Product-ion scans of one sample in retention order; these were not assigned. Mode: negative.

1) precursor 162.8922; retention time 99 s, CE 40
92.9943 60
94.9926 7
116.9196 45
116.9268 7
118.9231 20
118.9919 12
119.0125 7
119.0492 9
135.0443 7
142.9236 11
142.9919 24
145.8895 60
162.8926 999

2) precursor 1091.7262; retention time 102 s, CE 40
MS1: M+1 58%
78.9575 137
152.9946 22
168.0421 27
224.0699 68
283.2640 871
508.3405 999
568.3619 33

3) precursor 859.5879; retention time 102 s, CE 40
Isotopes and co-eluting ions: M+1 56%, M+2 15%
92.0174 22
115.9194 999
116.9274 30
132.9217 22
158.9744 257
159.1796 20

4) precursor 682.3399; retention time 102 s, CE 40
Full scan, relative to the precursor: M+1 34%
100.9327 20
115.9194 999
116.9273 28
158.9746 394

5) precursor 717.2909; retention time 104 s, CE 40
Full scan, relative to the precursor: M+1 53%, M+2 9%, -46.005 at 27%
78.9576 328
90.9222 311
90.9321 486
91.9300 722
93.9455 228
138.1823 202
149.9353 999
149.9885 241
193.9264 443
397.2788 200
715.0916 252

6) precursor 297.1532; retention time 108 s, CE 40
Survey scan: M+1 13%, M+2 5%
68.9939 14
183.0114 493
184.0178 31
197.0268 43
216.0095 20
228.9885 36
230.0250 21
232.0190 14
256.9840 41
297.1527 999

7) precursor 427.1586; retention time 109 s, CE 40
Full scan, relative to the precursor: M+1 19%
99.9243 889
115.9194 999
116.9272 385
176.1007 35
201.1741 28
208.8681 32
367.0008 38
412.7281 41
418.2306 40
423.1281 45
427.1565 156

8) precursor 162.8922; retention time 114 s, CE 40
68.9942 9
92.9942 85
114.9990 6
115.9627 5
116.9193 52
117.0522 6
118.9231 7
118.9915 20
121.0400 7
135.0443 6
142.9914 45
145.8895 58
162.8925 999

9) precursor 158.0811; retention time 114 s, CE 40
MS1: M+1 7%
58.0283 156
98.0598 31
99.9243 37
114.0910 46
115.9194 999
116.0704 198
116.9270 37
140.0703 50
141.8889 41
158.0812 82

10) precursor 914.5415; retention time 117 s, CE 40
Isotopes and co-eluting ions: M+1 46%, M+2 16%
78.9575 615
152.9955 154
212.2089 113
226.8018 119
255.2329 999
371.3267 128
458.3457 142
522.8652 142
536.6357 116

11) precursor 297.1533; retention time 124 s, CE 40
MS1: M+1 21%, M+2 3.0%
76.9023 13
79.9555 15
132.0130 16
183.0113 533
184.0187 39
197.0266 51
209.0023 15
216.0088 36
228.9895 29
256.9844 33
276.9893 21
297.1528 999

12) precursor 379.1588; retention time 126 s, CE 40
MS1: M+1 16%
99.9243 711
115.9194 401
116.9272 999
148.1125 23
190.9938 26
250.9946 34
290.9863 32
335.1710 27
379.1597 785

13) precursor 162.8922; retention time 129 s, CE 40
68.9942 7
74.0323 5
92.9943 60
116.9196 44
118.9224 10
118.9913 11
142.9237 10
142.9916 31
145.8896 65
162.8925 999

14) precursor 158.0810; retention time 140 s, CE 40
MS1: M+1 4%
58.0283 229
98.0596 37
99.9244 30
114.0910 64
115.9194 999
116.0704 261
116.9271 47
140.0706 49
141.8893 36
142.8897 23
158.0813 108

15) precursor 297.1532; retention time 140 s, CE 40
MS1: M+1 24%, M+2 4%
68.9942 20
79.9556 17
132.9892 20
140.9940 15
183.0112 536
184.0195 21
197.0268 49
199.8512 15
216.0101 18
228.9902 23
256.9829 28
276.9884 23
297.1529 999

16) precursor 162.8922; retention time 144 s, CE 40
67.0170 5
91.0174 8
92.9943 49
94.9923 5
101.9233 5
116.9196 30
116.9266 6
118.9229 13
118.9913 19
119.0487 6
142.9237 6
142.9918 20
145.8894 54
149.9597 5
162.8926 999

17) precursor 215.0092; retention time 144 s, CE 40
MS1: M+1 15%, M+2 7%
59.0122 11
59.0765 13
99.9239 16
114.9332 15
116.9269 18
116.9944 17
124.1547 13
128.9942 22
140.8500 12
144.0080 119
166.9917 38
171.0193 30
179.8816 17
182.8591 314
194.9868 38
197.8561 40
215.0096 999

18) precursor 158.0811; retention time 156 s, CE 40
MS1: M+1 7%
58.0283 216
98.0595 42
99.9243 41
100.9319 22
114.0910 88
115.9194 999
116.0704 276
116.9270 43
140.0706 76
141.8894 53
142.8897 26
158.0814 129

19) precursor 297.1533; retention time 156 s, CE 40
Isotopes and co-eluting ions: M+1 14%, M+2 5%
62.9625 14
67.0634 14
68.9941 19
79.9557 20
112.9840 16
183.0113 533
184.0182 37
197.0279 45
216.0103 32
228.9908 29
236.9993 18
256.9831 22
258.1905 19
297.1530 999

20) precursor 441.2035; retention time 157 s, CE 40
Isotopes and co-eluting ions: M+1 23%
101.0590 23
118.9222 23
166.0363 19
207.1130 22
254.1545 90
294.1499 67
348.1975 50
381.2083 22
384.1361 52
392.1551 18
441.2034 999

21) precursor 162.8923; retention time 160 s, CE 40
59.9992 6
68.9942 9
91.0176 9
92.9944 79
94.9926 8
116.9197 44
116.9269 11
118.9228 16
118.9915 21
119.0130 8
135.0439 7
142.9917 53
145.8896 48
162.8926 999

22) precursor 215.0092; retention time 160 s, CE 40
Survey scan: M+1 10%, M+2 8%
69.0086 36
69.0118 12
114.9327 35
116.9273 23
116.9945 31
120.9210 14
128.9945 31
144.0078 123
166.9913 54
171.0193 40
182.8591 370
194.9869 47
195.0048 23
197.8560 65
215.0098 999

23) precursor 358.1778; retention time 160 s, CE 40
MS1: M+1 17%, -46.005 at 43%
69.9556 27
99.9243 596
101.9908 21
115.9194 335
116.9272 999
163.9129 22
228.2409 21
328.1686 33
344.8635 23
346.1772 44
358.1784 721

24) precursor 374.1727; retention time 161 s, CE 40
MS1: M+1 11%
99.9243 227
115.9194 999
116.9270 44
374.1732 909

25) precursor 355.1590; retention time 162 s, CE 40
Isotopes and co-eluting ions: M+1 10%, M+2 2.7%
99.9243 561
115.9194 339
116.9272 999
118.9221 24
190.9926 29
210.9993 22
231.0045 28
311.1674 24
343.1628 20
355.1595 780

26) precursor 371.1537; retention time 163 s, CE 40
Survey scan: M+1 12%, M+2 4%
84.9449 29
99.9244 220
115.9194 999
116.9267 48
246.9995 29
276.8108 26
371.1541 937

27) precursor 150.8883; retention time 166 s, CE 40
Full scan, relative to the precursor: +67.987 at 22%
115.9194 35
118.8984 999
150.8885 156

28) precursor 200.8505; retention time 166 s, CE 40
99.9244 999
158.8919 39

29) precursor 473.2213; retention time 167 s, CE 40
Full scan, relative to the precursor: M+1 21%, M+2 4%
99.9243 999
115.9194 221
116.9272 812
117.9350 80
205.1594 26
283.2638 25
441.2310 81

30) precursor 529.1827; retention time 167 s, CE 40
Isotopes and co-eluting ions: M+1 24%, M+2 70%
139.8909 97
140.8987 367
154.9145 329
155.8861 171
156.8938 633
170.9093 75
171.8812 111
172.8888 135
182.9097 238
212.9206 999
230.9316 780
283.2631 126
497.1917 355

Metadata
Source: Mus musculus
Acquired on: Thermo Q Exactive Plus Orbitrap
Method: negative ion mode, reversed phase C18
Time: 8 weeks post-surgery
Treatment: transverse aortic constriction
Material: heart
Genotype: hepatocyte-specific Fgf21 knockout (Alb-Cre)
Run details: sample source: Heart
Data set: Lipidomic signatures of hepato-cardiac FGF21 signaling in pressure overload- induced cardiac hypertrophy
